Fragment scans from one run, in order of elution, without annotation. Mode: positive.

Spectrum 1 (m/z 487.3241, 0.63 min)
m/z	相対強度
66.962	173
94.074	180
149.985	160
158.816	167
206.105	192
208.203	264
277.980	181
338.832	170
429.084	168
445.275	513
448.903	1129
466.914	1216
476.903	343
487.323	10000

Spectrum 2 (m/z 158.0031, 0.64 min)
m/z	相対強度
78.997	399
97.007	3887
106.992	3196
125.002	10000
130.008	374
148.018	398

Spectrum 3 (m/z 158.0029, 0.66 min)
m/z	相対強度
78.997	376
97.007	3945
106.992	3125
125.002	10000
130.008	380
148.019	393

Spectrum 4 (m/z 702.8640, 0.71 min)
m/z	相対強度
90.976	3276
158.964	6699
226.951	10000

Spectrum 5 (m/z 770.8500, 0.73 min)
m/z	相対強度
90.976	2375
158.964	5190
226.952	10000
362.902	404

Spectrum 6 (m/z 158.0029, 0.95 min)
m/z	相対強度
97.007	3511
106.992	2114
125.002	10000
148.018	404

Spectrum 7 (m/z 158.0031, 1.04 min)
m/z	相対強度
97.007	3633
106.992	2510
125.002	10000
148.018	422

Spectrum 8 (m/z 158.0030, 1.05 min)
m/z	相対強度
97.007	3679
106.992	2505
125.002	10000
130.008	312
148.019	399

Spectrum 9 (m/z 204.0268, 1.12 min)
m/z	相対強度
153.016	349
163.000	461
171.026	1095
173.005	990
181.011	10000
182.990	2200
199.058	320
204.027	580

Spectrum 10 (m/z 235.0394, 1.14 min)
m/z	相対強度
119.028	545
123.023	2522
133.007	394
135.023	2374
137.039	1902
149.023	374
149.039	551
163.018	1459
181.028	615
207.044	10000

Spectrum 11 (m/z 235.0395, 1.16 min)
m/z	相対強度
119.028	591
123.023	2334
133.008	383
135.023	2317
137.039	1777
149.039	526
163.018	1234
181.028	565
207.044	10000

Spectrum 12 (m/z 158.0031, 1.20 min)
m/z	相対強度
78.997	305
97.007	3506
106.992	2583
112.112	1331
125.002	10000
148.018	357

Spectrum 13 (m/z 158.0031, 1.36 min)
m/z	相対強度
97.007	3738
106.992	2585
125.002	10000
148.018	432

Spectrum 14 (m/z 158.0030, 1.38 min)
m/z	相対強度
97.007	3511
106.992	2435
125.002	10000
148.018	385

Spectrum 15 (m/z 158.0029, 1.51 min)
m/z	相対強度
97.007	3499
106.992	2510
125.002	10000
130.008	311
148.018	413

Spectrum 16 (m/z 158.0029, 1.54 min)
m/z	相対強度
97.007	3308
106.992	2300
125.002	10000
148.018	400

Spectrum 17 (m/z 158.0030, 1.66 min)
m/z	相対強度
97.007	3630
106.992	2312
125.002	10000
148.018	410
158.003	338

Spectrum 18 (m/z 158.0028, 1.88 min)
m/z	相対強度
97.007	3696
106.992	2280
125.002	10000
130.008	304
148.019	380

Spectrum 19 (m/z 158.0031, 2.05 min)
m/z	相対強度
97.007	3623
106.992	2288
125.002	10000
148.019	365

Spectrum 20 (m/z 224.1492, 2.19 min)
m/z	相対強度
100.954	1214
121.101	2416
146.838	1515
150.090	2257
150.128	10000
164.070	1439
164.106	2618
165.090	3746
178.085	2553
178.122	1400
179.020	1151
188.069	1775
206.117	2736

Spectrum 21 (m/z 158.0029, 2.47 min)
m/z	相対強度
97.007	3523
106.992	2124
125.002	10000
148.019	376

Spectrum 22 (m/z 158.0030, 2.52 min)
m/z	相対強度
97.007	3806
106.992	2313
125.002	10000
148.019	340

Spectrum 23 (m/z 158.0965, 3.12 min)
m/z	相対強度
97.007	524
106.992	327
125.002	1377
148.019	56
158.096	10000

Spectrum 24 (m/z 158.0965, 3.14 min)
m/z	相対強度
78.997	51
97.007	569
102.128	74
106.992	386
125.002	1633
148.019	62
158.096	10000

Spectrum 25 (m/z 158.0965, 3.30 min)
m/z	相対強度
97.007	855
102.128	143
106.992	514
125.002	2489
148.019	117
158.096	10000

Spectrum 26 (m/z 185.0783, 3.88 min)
m/z	相対強度
95.085	108
95.973	100
98.976	84
104.065	91
108.033	112
117.970	92
125.059	213
129.069	182
139.074	163
144.848	111
157.064	150
157.100	276
167.070	165
185.078	10000

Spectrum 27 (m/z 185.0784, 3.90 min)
m/z	相対強度
90.054	96
94.098	85
107.993	84
125.059	178
127.039	98
129.069	171
132.966	104
157.064	237
157.100	320
160.864	93
167.069	102
170.107	154
172.107	203
185.079	10000

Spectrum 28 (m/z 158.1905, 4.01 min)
m/z	相対強度
97.007	434
102.128	566
106.992	302
125.002	1238
158.190	10000

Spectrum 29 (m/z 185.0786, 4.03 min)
m/z	相対強度
55.908	145
98.934	151
125.060	142
125.096	165
129.070	282
139.076	272
149.060	141
157.050	149
157.065	252
157.101	427
167.070	228
170.109	250
175.145	169
185.079	10000

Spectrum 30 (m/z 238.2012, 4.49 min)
m/z	相対強度
58.065	1690
137.060	6273
164.106	2930
178.085	2140
178.122	3648
192.101	2668
193.122	10000
196.133	6309
197.825	1981
203.142	2319
210.111	2425
220.096	4472
220.169	8587
223.156	1498

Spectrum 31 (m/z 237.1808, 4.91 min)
m/z	相対強度
81.984	1503
99.043	2130
149.095	2709
153.146	1534
159.115	2167
163.073	2369
177.089	3991
179.125	3782
191.105	4673
193.048	3216
219.059	10000
219.100	2685
219.155	4415
227.862	2060

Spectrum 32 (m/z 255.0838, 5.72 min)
m/z	相対強度
61.987	209
121.101	217
125.060	219
130.159	811
159.161	237
169.086	249
171.118	381
191.107	528
195.102	425
223.115	532
255.083	10000

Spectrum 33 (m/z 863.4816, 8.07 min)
m/z	相対強度
426.985	89
688.372	106
797.111	98
863.481	10000

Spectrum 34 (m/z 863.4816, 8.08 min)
m/z	相対強度
69.908	107
77.076	116
82.944	119
83.988	113
101.061	121
251.240	120
294.084	131
312.830	143
388.338	116
418.314	112
460.194	115
622.549	131
757.254	123
863.482	10000

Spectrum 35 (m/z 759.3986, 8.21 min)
m/z	相対強度
156.984	83
219.268	85
257.303	91
330.083	79
345.150	130
348.676	80
450.200	89
532.296	93
657.366	87
695.998	87
701.392	2491
702.397	817
703.400	135
759.399	10000

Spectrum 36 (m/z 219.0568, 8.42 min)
m/z	相対強度
159.020	2927
219.057	10000

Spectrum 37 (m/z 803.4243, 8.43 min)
m/z	相対強度
83.926	176
97.969	182
100.994	203
236.296	179
267.807	176
272.280	164
272.941	180
412.994	175
638.817	177
745.418	2228
746.415	754
803.424	10000

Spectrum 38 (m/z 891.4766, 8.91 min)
m/z	相対強度
345.425	305
833.471	1848
834.468	756
891.478	10000

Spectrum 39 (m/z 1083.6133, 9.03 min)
m/z	相対強度
122.026	208
127.121	194
171.925	197
191.849	207
270.007	204
347.414	205
414.088	196
528.104	206
581.702	230
709.765	194
756.308	205
910.059	198
1022.336	217
1083.614	10000

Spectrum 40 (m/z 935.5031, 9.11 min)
m/z	相対強度
133.148	327
162.212	316
171.071	339
174.059	334
231.111	333
395.890	331
402.787	355
452.805	314
524.039	326
544.673	321
739.889	309
877.494	1686
878.501	649
935.503	10000

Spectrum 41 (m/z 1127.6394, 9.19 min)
m/z	相対強度
890.847	391
1127.636	10000

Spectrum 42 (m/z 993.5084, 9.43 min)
m/z	相対強度
301.125	202
345.151	323
389.178	322
877.491	264
935.500	3120
936.506	1569
937.503	433
993.507	10000

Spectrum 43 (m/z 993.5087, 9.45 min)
m/z	相対強度
301.125	179
319.133	165
345.151	325
389.176	220
877.492	240
935.504	3596
936.507	1616
937.502	304
993.508	10000

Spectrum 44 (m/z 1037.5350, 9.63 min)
m/z	相対強度
71.911	210
76.006	212
177.823	236
185.773	222
210.107	207
327.912	217
389.178	380
483.667	208
509.814	221
662.438	218
979.530	3669
980.540	1709
981.527	460
1037.535	10000

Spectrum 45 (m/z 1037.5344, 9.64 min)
m/z	相対強度
345.153	399
433.195	288
921.518	329
979.533	3557
980.530	2373
981.530	493
1037.535	10000

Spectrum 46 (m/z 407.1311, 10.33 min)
m/z	相対強度
277.068	303
291.047	788
305.061	345
335.110	5308
336.113	845
349.087	10000
349.124	6162
350.090	1599
350.128	997
407.136	9839

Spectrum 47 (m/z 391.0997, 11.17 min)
m/z	相対強度
109.064	120
135.080	121
149.023	2864
151.075	133
189.055	124
193.050	119
291.047	1213
293.101	133
319.077	118
333.095	2156
372.272	149
373.200	136
373.276	126
391.100	10000

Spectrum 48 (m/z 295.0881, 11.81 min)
m/z	相対強度
149.023	173
189.055	123
193.050	193
219.057	1317
220.060	168
235.052	1039
236.055	115
255.086	72
295.088	10000

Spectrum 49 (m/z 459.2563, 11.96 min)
m/z	相対強度
387.235	10000
388.239	1231
459.257	4395

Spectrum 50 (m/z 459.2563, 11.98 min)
m/z	相対強度
387.235	10000
388.239	1593
459.257	4250

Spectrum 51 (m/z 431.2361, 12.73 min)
m/z	相対強度
185.115	789
214.105	1243
226.105	2257
228.120	9902
240.120	3242
257.147	483
283.127	359
301.137	1475
359.204	544
431.234	10000

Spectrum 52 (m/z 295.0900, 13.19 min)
m/z	相対強度
149.023	201
150.027	135
189.055	123
190.058	137
193.050	77
217.042	1716
218.045	176
219.057	581
220.061	63
235.052	124
253.107	117
254.111	469
255.112	199
295.089	10000

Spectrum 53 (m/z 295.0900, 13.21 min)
m/z	相対強度
149.023	494
150.027	352
189.055	271
190.058	386
191.060	70
193.050	156
217.041	1625
218.045	118
219.057	578
235.052	139
253.107	349
254.111	1346
255.113	291
295.088	10000

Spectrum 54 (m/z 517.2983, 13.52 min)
m/z	相対強度
445.277	10000
446.281	1305
517.298	4875

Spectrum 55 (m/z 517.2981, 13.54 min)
m/z	相対強度
445.277	10000
446.281	1231
517.298	4739

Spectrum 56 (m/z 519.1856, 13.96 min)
m/z	相対強度
153.975	535
179.137	563
187.884	540
242.970	535
255.048	3633
305.063	589
305.099	2303
307.828	574
353.119	980
403.097	1255
403.174	2924
447.293	10000
509.950	531
519.188	6230

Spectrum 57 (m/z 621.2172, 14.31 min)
m/z	相対強度
143.031	885
241.032	10000
255.047	1053
283.114	433
305.098	788
310.251	542
339.105	5469
353.121	568
403.172	2551
505.127	2000
549.362	2839
621.215	1783

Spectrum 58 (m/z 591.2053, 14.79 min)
m/z	相対強度
143.032	970
149.023	2325
207.065	961
217.086	803
235.096	835
241.032	10000
242.035	775
257.078	2196
351.180	2402
417.117	621
475.121	7344
476.123	1664
533.204	1088
591.205	4766

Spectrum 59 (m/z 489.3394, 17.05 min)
m/z	相対強度
446.278	52
489.339	10000

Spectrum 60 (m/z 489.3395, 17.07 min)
m/z	相対強度
446.282	60
489.340	10000

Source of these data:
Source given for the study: environmental samples
Instrument: Q Exactive
Preparation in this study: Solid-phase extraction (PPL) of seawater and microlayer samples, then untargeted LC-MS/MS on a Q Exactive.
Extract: solid-phase extraction (PPL)
Setting: seaspray mesocosm
Material: filter
Project: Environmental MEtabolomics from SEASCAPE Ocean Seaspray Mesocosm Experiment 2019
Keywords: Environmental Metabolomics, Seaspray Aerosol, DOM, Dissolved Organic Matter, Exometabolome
